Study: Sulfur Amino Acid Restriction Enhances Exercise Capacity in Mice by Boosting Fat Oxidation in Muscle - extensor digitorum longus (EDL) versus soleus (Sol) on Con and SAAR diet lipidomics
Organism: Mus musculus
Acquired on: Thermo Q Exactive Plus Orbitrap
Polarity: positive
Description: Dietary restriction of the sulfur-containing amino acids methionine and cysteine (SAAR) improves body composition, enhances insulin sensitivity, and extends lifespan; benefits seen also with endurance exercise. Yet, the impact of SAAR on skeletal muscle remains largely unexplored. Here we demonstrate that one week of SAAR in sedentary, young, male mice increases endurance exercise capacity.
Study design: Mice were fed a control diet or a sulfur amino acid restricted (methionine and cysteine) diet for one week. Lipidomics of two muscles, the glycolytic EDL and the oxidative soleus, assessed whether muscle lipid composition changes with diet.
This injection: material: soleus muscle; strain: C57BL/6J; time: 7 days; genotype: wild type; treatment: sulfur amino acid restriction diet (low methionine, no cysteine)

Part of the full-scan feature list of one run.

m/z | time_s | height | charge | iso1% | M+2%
356.279 | 484 | 6.1e5 | - | - | -
351.325 | 484 | 5.3e5 | - | - | -
357.347 | 484 | 5.1e5 | - | - | -
353.304 | 484 | 5.0e5 | - | - | -
333.314 | 484 | 4.5e5 | - | - | -
356.352 | 484 | 3.4e5 | - | - | -
391.319 | 484 | 2.4e5 | - | - | -
342.211 | 484 | 1.8e5 | - | - | -
551.355 | 484 | 1.7e5 | - | - | -
295.169 | 484 | 1.7e5 | - | - | -
253.216 | 485 | 6.7e5 | - | - | -
450.357 | 485 | 4.8e5 | 1 | 27 | -
258.242 | 485 | 3.4e5 | - | - | -
316.226 | 485 | 3.1e5 | - | - | -
438.227 | 485 | 3.1e5 | - | - | -
361.234 | 485 | 2.8e5 | - | - | -
329.174 | 485 | 2.5e5 | - | - | -
542.322 | 485 | 2.1e5 | - | - | -
331.262 | 485 | 2.1e5 | - | - | -
255.210 | 487 | 1.5e6 | 1 | 20 | -
485.338 | 487 | 9.3e5 | 1 | 41 | -
390.336 | 487 | 4.3e5 | - | - | -
361.190 | 487 | 3.4e5 | - | - | -
512.430 | 487 | 3.1e5 | - | - | -
296.294 | 487 | 2.2e5 | - | - | -
336.289 | 487 | 2.2e5 | - | - | -
345.242 | 487 | 1.8e5 | - | - | -
600.467 | 488 | 1.5e6 | 1 | 28 | -
367.320 | 488 | 9.2e5 | 1 | 29 | -
286.310 | 488 | 8.1e5 | - | - | -
313.213 | 488 | 7.9e5 | - | - | -
349.309 | 488 | 6.8e5 | 1 | 19 | -
410.347 | 488 | 6.0e5 | - | - | -
274.224 | 488 | 5.6e5 | - | - | -
311.200 | 488 | 5.3e5 | - | - | -
526.292 | 488 | 4.9e5 | - | - | -
365.304 | 488 | 4.7e5 | 1 | 25 | -
265.195 | 488 | 4.5e5 | - | - | -
702.399 | 488 | 4.5e5 | 1 | 52 | -
491.253 | 488 | 2.8e5 | - | - | -
416.279 | 488 | 2.7e5 | - | - | -
670.509 | 488 | 2.5e5 | - | - | -
398.305 | 488 | 2.3e5 | - | - | -
443.182 | 488 | 1.9e5 | - | - | -
524.430 | 488 | 1.8e5 | - | - | -
253.195 | 490 | 1.4e6 | 1 | 17 | -
430.258 | 490 | 3.8e5 | - | - | -
746.561 | 490 | 3.7e5 | 1 | 42 | -
484.399 | 490 | 3.7e5 | - | - | -
279.174 | 490 | 3.1e5 | - | - | -
507.329 | 490 | 2.8e5 | - | - | -
413.231 | 490 | 2.7e5 | - | - | -
467.372 | 490 | 2.5e5 | - | - | -
321.182 | 490 | 2.5e5 | - | - | -
405.297 | 490 | 2.4e5 | - | - | -
790.587 | 490 | 2.2e5 | - | - | -
418.273 | 490 | 2.1e5 | - | - | -
389.302 | 490 | 2.1e5 | - | - | -
421.367 | 490 | 2.0e5 | - | - | -
331.226 | 490 | 1.8e5 | - | - | -
354.242 | 490 | 1.8e5 | - | - | -
707.354 | 490 | 1.7e5 | - | - | -
293.208 | 491 | 1.3e6 | 1 | 19 | -
444.367 | 491 | 5.3e5 | - | - | -
339.192 | 491 | 5.1e5 | - | - | -
722.446 | 491 | 4.5e5 | 1 | 37 | -
631.469 | 492 | 8.8e5 | 1 | 53 | -
627.389 | 492 | 5.6e5 | 1 | 34 | -
448.339 | 492 | 4.3e5 | - | - | -
609.379 | 492 | 4.1e5 | 1 | 44 | -
364.320 | 492 | 3.1e5 | - | - | -
297.253 | 492 | 1.7e5 | - | - | -
542.441 | 492 | 1.7e5 | - | - | -
597.379 | 494 | 1.2e6 | 1 | 38 | -
406.367 | 494 | 9.2e5 | 1 | 29 | -
583.364 | 494 | 7.0e5 | 1 | 37 | -
611.395 | 494 | 4.3e5 | 1 | 48 | -
349.294 | 494 | 4.0e5 | - | - | -
255.174 | 494 | 4.0e5 | - | - | -
324.289 | 494 | 3.7e5 | - | - | -
568.327 | 494 | 2.2e5 | - | - | -
366.320 | 494 | 2.2e5 | - | - | -
604.441 | 494 | 1.8e5 | - | - | -
351.192 | 494 | 1.8e5 | - | - | -
458.347 | 495 | 1.7e6 | 1 | 24 | -
312.362 | 495 | 1.3e6 | 1 | 20 | -
297.184 | 495 | 8.4e5 | 1 | 20 | -
704.436 | 495 | 7.4e5 | 1 | 39 | -
265.252 | 495 | 5.8e5 | - | - | -
463.302 | 495 | 3.6e5 | - | - | -
430.294 | 495 | 2.3e5 | - | - | -
532.258 | 495 | 2.0e5 | - | - | -
269.189 | 497 | 1.0e6 | 1 | 22 | -
370.214 | 497 | 6.0e5 | - | - | -
702.535 | 497 | 5.1e5 | 1 | 48 | -
355.187 | 497 | 5.0e5 | - | - | -
466.425 | 497 | 4.1e5 | 1 | 38 | -
709.391 | 497 | 2.2e5 | - | - | -
546.355 | 497 | 2.0e5 | - | - | -
729.454 | 498 | 1.4e6 | 1 | 38 | -
